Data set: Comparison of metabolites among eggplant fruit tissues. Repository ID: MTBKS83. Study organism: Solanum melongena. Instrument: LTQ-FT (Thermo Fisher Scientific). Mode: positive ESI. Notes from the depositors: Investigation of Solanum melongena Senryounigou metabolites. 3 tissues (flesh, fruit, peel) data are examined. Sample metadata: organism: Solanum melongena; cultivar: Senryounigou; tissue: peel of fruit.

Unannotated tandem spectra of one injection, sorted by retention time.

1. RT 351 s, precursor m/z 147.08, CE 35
130.02,100.00 131.10,4.49

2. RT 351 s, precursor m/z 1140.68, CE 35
1010.61,4.54 1081.65,100.00 1082.63,56.35 1083.61,21.57 1084.68,5.51
1121.60,38.60 1122.64,21.68 1123.56,9.05 1124.65,3.80

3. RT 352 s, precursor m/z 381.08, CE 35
311.98,100.00 312.98,12.59 314.01,7.78

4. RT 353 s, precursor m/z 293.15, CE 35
130.10,3.41 147.06,100.00

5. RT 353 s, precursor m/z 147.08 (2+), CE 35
130.04,100.00 131.17,5.44

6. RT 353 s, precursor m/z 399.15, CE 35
136.21,4.25 184.15,3.90 250.18,100.00 251.26,10.25 264.25,3.56
298.12,40.77 299.22,4.46

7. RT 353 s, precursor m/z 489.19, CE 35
147.20,100.00

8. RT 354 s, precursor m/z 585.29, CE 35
184.27,100.00 186.11,47.44 222.11,27.93 293.21,49.58 340.11,47.53
395.13,16.14 439.21,56.79 487.09,12.62 566.60,26.98 567.92,49.32

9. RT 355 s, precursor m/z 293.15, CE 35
130.14,4.73 147.21,100.00

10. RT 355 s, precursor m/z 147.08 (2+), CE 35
130.03,100.00 131.04,5.16

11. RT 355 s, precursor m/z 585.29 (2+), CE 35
377.16,47.29 395.15,19.85 401.31,27.03 439.38,45.39 486.95,100.00

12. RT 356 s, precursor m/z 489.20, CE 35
147.17,100.00 184.22,3.78

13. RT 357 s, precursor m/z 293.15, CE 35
130.16,4.82 147.07,100.00

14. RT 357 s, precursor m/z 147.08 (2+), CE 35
130.04,100.00 131.09,4.62

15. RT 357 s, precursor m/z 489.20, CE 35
147.15,100.00 286.18,4.65 341.88,3.45 342.93,3.24 406.07,4.36

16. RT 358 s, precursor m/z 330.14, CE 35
184.11,100.00

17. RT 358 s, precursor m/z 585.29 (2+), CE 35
381.53,47.58 395.12,56.74 422.99,28.64 437.05,29.52 438.73,100.00
439.54,33.91 440.19,30.59 464.07,39.70 464.88,23.40 567.94,99.56

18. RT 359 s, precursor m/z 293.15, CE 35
130.05,5.16 147.09,100.00

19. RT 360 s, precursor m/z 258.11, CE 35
104.09,100.00 105.15,5.35

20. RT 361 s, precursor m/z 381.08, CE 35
290.25,11.98 311.96,100.00 313.04,14.11 314.11,9.73

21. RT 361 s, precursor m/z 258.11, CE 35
104.08,100.00 105.14,4.95

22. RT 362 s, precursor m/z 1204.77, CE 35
665.49,9.42 1043.58,10.24 1083.71,5.75 1101.50,100.00

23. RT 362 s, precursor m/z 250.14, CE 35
147.11,100.00 173.07,9.55

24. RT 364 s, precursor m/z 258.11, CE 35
104.12,100.00 105.10,5.73

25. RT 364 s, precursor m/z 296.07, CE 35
104.13,100.00 105.15,5.71 148.10,3.29 237.06,68.16 238.08,3.99

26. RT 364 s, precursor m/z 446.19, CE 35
296.20,100.00 297.10,8.22 299.05,4.95 398.96,20.95 399.89,3.43

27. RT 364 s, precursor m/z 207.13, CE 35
104.05,100.00

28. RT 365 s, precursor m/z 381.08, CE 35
290.22,21.66 311.95,100.00 312.99,10.21 314.15,12.57

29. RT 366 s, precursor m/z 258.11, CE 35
104.05,100.00 105.08,5.15

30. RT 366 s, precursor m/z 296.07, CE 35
104.09,100.00 105.18,7.79 236.99,86.57 237.98,4.27

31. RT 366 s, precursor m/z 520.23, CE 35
255.12,100.00 258.28,8.81 296.01,29.76 324.88,25.56 376.08,8.72
415.97,18.49 416.93,17.71 428.83,10.10 432.81,9.27 466.56,10.30

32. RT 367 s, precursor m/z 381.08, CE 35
290.05,26.46 291.01,6.32 312.03,100.00 313.13,13.51 314.11,10.15

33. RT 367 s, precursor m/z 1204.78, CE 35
665.61,13.79 892.60,6.93 1043.74,3.07 1101.47,100.00

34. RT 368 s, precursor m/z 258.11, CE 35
104.10,100.00 105.17,6.27

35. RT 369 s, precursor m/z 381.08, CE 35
219.12,4.86 290.16,29.17 310.92,8.42 312.00,100.00 313.08,12.99
314.15,11.99

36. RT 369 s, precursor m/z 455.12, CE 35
148.04,12.35 273.65,22.75 278.19,24.91 292.97,22.31 325.19,43.48
338.10,24.26 363.88,40.09 364.50,25.15 381.10,19.74 437.37,100.00

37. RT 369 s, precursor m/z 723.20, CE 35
381.08,100.00

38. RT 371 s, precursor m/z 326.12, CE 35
127.16,5.62 145.10,8.32 162.97,11.58 253.03,10.17 258.95,13.51
271.04,28.74 288.37,19.15 288.98,100.00 289.94,13.99 307.04,6.95

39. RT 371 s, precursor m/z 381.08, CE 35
219.18,4.96 290.13,17.83 311.98,100.00 313.05,10.54 313.98,10.08

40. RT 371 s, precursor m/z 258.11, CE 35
104.13,100.00 105.12,4.89

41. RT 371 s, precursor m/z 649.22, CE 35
211.13,3.03 241.21,3.97 253.19,6.16 259.10,6.53 271.11,7.93
288.79,21.04 289.45,5.77 325.03,100.00 486.74,6.89

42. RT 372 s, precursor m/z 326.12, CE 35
127.13,4.84 145.13,5.09 162.99,9.56 253.05,7.15 258.87,12.63
271.01,19.32 288.86,100.00 289.91,9.07 307.04,6.60

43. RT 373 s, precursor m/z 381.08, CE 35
219.13,8.48 290.25,14.56 311.32,23.29 311.96,100.00 313.01,15.27
314.09,11.08

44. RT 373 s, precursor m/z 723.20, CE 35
381.18,100.00

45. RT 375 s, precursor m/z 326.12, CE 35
127.17,4.97 145.00,5.48 162.94,9.31 253.02,7.92 258.29,3.75
258.98,10.59 271.03,21.14 288.91,100.00 289.95,13.50 307.04,6.76

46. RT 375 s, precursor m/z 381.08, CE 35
219.14,5.31 290.18,30.35 311.43,8.55 312.10,100.00 313.01,12.42
314.17,11.77

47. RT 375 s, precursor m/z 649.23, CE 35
223.35,8.67 246.99,8.59 253.06,11.70 271.18,12.98 288.77,8.64
306.04,7.56 325.03,100.00 439.31,4.72 486.80,13.06 512.83,7.45

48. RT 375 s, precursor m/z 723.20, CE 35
381.11,100.00

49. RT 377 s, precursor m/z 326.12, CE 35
127.10,5.38 145.10,6.35 162.95,11.04 253.20,6.52 258.84,15.71
268.26,3.23 271.02,23.82 288.89,100.00 289.92,11.56 307.04,7.24

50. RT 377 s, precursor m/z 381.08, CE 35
219.11,4.21 290.06,23.68 290.92,6.35 312.00,100.00 313.13,12.54
314.15,8.44

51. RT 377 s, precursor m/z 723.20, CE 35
381.19,100.00 543.21,4.91

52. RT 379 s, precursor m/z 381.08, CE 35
290.19,18.81 311.93,100.00 312.96,13.04 314.00,8.81

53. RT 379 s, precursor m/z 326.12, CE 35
145.01,7.62 162.98,12.98 253.00,10.38 258.88,16.82 268.20,11.11
271.06,29.98 288.34,18.07 289.00,100.00 289.94,11.58 307.06,8.15

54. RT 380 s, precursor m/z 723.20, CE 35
366.13,9.30 381.19,100.00 625.16,6.31

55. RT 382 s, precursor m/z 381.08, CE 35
201.06,5.14 219.08,5.35 290.03,5.81 311.95,100.00 313.06,15.73
314.11,11.92

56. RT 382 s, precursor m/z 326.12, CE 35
144.98,6.05 162.99,11.63 252.94,8.11 258.87,12.40 268.24,26.10
269.25,4.61 271.03,23.16 288.89,100.00 290.02,11.85 307.02,6.96

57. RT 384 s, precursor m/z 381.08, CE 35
201.08,9.46 219.10,10.25 290.12,3.14 312.01,100.00 313.13,9.08
314.06,10.02

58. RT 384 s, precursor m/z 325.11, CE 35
127.11,7.98 144.99,8.48 163.05,12.66 253.06,9.57 259.04,10.52
268.23,45.92 269.30,8.86 271.00,24.98 288.91,100.00 307.11,5.33

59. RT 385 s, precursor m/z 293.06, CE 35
201.13,7.10 237.30,4.68 249.12,100.00 274.18,3.33 275.42,11.51

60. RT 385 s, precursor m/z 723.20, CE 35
381.17,100.00

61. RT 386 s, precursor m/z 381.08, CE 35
201.06,8.92 219.17,8.62 311.07,4.41 311.97,100.00 313.10,7.86
314.10,7.99

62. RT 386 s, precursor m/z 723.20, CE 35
381.15,100.00

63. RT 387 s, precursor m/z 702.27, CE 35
324.75,44.75 342.87,29.17 360.08,100.00 376.19,7.82 522.50,31.13
609.39,8.00

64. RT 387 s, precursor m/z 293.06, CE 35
101.08,3.83 115.19,3.46 125.30,3.99 236.24,3.01 237.07,4.96
249.17,100.00 274.01,10.09 275.32,14.38 276.44,3.16 284.53,6.89

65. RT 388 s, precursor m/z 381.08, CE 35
201.04,11.83 219.13,6.57 312.01,100.00 312.99,12.35 314.05,10.07

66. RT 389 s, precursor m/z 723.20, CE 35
381.17,100.00

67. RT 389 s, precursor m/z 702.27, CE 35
277.04,22.77 289.04,25.66 325.27,46.07 342.83,100.00 343.46,19.73
360.21,45.17 486.97,12.72 504.62,37.18 522.04,31.79 523.15,33.30

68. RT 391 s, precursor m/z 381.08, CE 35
201.03,9.67 219.08,10.03 312.04,100.00 313.10,8.91 314.10,9.38

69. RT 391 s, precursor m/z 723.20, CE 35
381.14,100.00

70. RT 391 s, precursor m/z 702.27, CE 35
288.89,46.53 324.89,59.62 342.89,100.00 360.29,45.73 361.13,26.95
415.13,8.92 486.37,22.09 504.46,10.97 522.02,35.89 522.66,35.13

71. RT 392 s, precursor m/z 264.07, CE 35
228.10,22.91 246.05,100.00

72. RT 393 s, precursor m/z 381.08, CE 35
201.04,9.44 219.11,13.32 311.90,100.00 312.99,18.96 314.10,15.17

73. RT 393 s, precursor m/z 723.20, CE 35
381.13,100.00

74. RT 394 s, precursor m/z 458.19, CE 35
278.22,4.10 281.27,6.69 307.01,4.67 325.15,22.49 329.45,6.14
341.06,10.49 362.18,100.00 367.04,11.15 367.94,7.57 439.40,4.23

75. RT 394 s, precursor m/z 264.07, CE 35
228.05,25.39 246.06,100.00

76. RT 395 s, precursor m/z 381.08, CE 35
201.11,5.27 219.02,4.26 311.99,100.00 313.06,17.61 314.09,8.75

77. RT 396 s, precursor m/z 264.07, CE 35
228.07,23.67 246.09,100.00

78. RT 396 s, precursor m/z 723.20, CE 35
381.23,100.00 430.72,8.81 542.21,6.48 551.76,32.89

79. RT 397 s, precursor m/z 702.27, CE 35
324.91,47.63 343.08,52.78 359.82,20.76 402.81,26.25 430.77,25.39
450.09,49.90 457.45,100.00 510.06,35.42 525.20,93.60 561.59,34.91

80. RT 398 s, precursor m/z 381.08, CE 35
311.99,100.00 313.03,13.39 314.05,9.54

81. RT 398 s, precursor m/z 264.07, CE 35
228.06,27.59 246.05,100.00

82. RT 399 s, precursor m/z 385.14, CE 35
147.02,11.04 157.06,6.07 193.14,100.00

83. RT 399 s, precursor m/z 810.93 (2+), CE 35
666.12,16.74 679.84,39.45 680.45,54.35 722.62,28.08 736.60,100.00
737.39,24.49 788.09,26.64 1065.62,14.82 1164.75,23.36 1165.79,16.05

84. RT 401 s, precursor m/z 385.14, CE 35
129.12,4.67 146.93,11.11 157.05,7.74 193.08,100.00

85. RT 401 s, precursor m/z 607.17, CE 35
298.93,25.02 309.00,10.94 363.22,7.31 395.36,100.00 396.22,22.64
405.10,9.04 440.90,20.00 444.20,17.49 457.06,14.49 588.80,8.80

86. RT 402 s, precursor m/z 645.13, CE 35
225.33,3.29 337.17,16.38 469.20,8.15 470.16,3.28 479.02,100.00
480.12,11.73

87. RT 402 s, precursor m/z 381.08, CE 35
311.95,100.00 313.05,12.77 314.11,7.90

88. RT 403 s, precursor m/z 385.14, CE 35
129.18,5.01 147.08,10.68 157.09,6.14 193.08,100.00

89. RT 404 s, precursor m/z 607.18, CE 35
280.98,28.59 298.73,37.57 308.88,20.04 363.25,19.03 395.34,100.00
396.42,25.10 404.93,23.69 440.80,52.83 444.00,43.75 456.75,46.51

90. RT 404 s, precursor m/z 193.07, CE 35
95.03,3.09 129.13,4.57 139.11,5.37 146.98,100.00 157.08,80.57
164.92,5.84 175.00,13.02

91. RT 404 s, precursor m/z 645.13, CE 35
337.17,33.57 338.08,5.15 451.96,5.73 469.22,5.57 479.19,100.00
480.16,12.54 529.78,3.68 583.42,6.81 626.32,8.86

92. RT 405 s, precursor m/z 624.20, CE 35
281.07,30.81 298.96,71.78 308.91,51.46 404.79,25.90 413.19,28.56
440.85,75.49 456.66,75.88 474.79,43.46 588.59,47.12 607.16,100.00

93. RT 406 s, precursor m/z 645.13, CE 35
337.04,28.64 345.23,5.68 393.09,9.68 439.26,5.76 451.95,5.52
469.23,13.23 479.14,100.00 480.09,10.07 497.46,13.11 613.23,7.94

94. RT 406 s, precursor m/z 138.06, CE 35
92.27,35.45 93.95,30.52 120.18,15.08 122.10,18.13 138.24,100.00

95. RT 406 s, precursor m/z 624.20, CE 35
299.03,27.12 308.91,13.44 395.43,15.93 404.93,11.23 413.40,29.66
431.18,12.70 440.94,21.23 456.64,34.72 474.67,10.41 607.23,100.00

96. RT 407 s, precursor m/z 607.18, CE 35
298.62,11.94 363.24,8.50 381.39,11.52 393.43,8.63 395.29,100.00
396.30,43.46 440.88,11.81 444.13,22.72 457.14,8.95 593.21,19.87

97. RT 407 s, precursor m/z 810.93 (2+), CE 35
666.11,30.03 680.07,100.00 681.04,21.36 722.77,27.59 736.39,91.75
737.09,98.68 788.11,30.76 1065.53,11.63 1164.53,30.20 1165.62,17.32

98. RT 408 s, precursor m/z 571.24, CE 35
168.09,3.97 204.14,66.70 222.09,7.81 350.10,100.00 351.13,3.84
368.10,12.48 406.94,4.30 424.94,22.90 541.57,11.46 553.08,20.86

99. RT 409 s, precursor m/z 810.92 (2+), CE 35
666.11,18.57 679.84,29.59 680.51,45.61 722.66,16.74 736.63,100.00
737.53,22.57 787.86,13.29 788.54,14.43 1164.59,23.79 1165.54,15.78

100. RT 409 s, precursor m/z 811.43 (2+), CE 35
666.15,23.71 680.13,95.21 722.62,25.39 736.34,93.70 737.07,100.00
788.06,27.88 793.26,12.24 1065.58,20.50 1164.63,32.57 1165.63,15.14

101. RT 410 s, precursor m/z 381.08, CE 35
311.97,100.00 313.01,11.40 314.10,9.23

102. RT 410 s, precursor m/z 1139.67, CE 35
1010.52,4.02 1011.65,3.65 1081.60,100.00 1082.58,56.54 1083.65,20.98
1084.80,7.82 1121.70,36.23 1122.68,22.80 1123.72,8.47

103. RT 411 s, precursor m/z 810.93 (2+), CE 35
665.95,13.44 680.05,47.14 722.78,18.32 728.03,7.90 736.64,100.00
737.67,17.63 788.26,17.72 1164.64,18.42 1165.69,13.65 1221.57,7.56

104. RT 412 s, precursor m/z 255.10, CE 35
123.08,100.00 124.11,10.38

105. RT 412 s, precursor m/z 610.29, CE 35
195.16,15.59 236.18,8.65 365.27,9.94 368.18,10.65 397.29,91.55
398.32,23.63 436.26,13.84 448.30,100.00 449.32,18.55 577.26,21.36

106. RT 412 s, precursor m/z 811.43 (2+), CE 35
665.84,11.49 666.61,10.64 679.79,31.47 680.52,32.54 722.61,13.20
736.65,100.00 737.62,19.25 788.76,11.52 1164.60,19.93 1165.54,13.65

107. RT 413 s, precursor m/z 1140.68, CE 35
1010.69,5.52 1011.74,3.33 1054.54,3.95 1081.66,100.00 1082.59,62.06
1083.59,22.31 1084.53,8.36 1121.67,47.05 1122.69,29.91 1123.89,8.83

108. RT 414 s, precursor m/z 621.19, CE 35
255.09,27.49 281.03,37.55 298.99,100.00 323.04,98.39 430.60,16.28
454.72,41.65 471.03,19.02 488.68,50.24 602.61,25.44 603.23,15.91

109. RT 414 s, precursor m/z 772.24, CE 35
255.07,34.11 323.00,100.00 588.27,35.03 589.09,48.61 606.08,88.53
609.67,93.26 613.26,49.19 620.46,77.00 622.02,57.08 624.35,54.15

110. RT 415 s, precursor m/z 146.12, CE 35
60.01,20.28 87.02,100.00 88.10,4.39

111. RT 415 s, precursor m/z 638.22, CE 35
255.17,23.12 281.07,24.10 298.92,83.11 322.92,100.00 430.70,24.78
454.63,51.56 470.82,31.84 488.17,12.70 488.89,47.14 620.67,22.29

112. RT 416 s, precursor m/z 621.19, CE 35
280.87,29.61 299.05,100.00 322.93,87.50 430.64,44.78 454.89,27.00
471.03,24.94 488.58,44.24 601.41,26.20 602.39,18.40 603.28,41.82

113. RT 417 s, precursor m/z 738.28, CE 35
255.06,83.15 273.00,17.13 281.03,32.96 287.07,12.60 299.11,34.28
304.98,13.60 322.94,100.00 470.75,15.03 572.13,51.90 573.25,10.31

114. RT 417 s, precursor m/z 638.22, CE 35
255.07,26.71 281.12,39.23 298.90,100.00 322.95,90.97 430.74,28.76
454.59,45.43 470.78,31.10 488.65,72.95 602.55,39.09 620.35,15.92

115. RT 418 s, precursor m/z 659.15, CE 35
337.18,30.96 338.19,3.05 361.01,5.26 469.20,20.14 470.27,4.17
493.23,100.00 494.18,13.89 511.31,6.82 583.24,3.15 641.03,6.57

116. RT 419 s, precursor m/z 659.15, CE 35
337.22,21.68 469.23,35.82 493.11,100.00 494.12,21.74 511.30,6.51
583.24,3.49 608.72,4.97 614.91,5.62 632.22,5.78 641.37,4.34

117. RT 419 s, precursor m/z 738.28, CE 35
255.12,93.07 269.07,16.24 281.13,29.79 298.98,46.07 305.08,19.48
322.99,100.00 554.44,18.01 572.02,47.51 588.86,19.13 680.24,20.28

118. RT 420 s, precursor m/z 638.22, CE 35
255.05,31.37 280.92,24.00 299.02,100.00 322.98,93.12 430.99,19.18
454.44,27.88 470.42,22.50 488.69,82.52 602.65,27.49 620.74,31.35
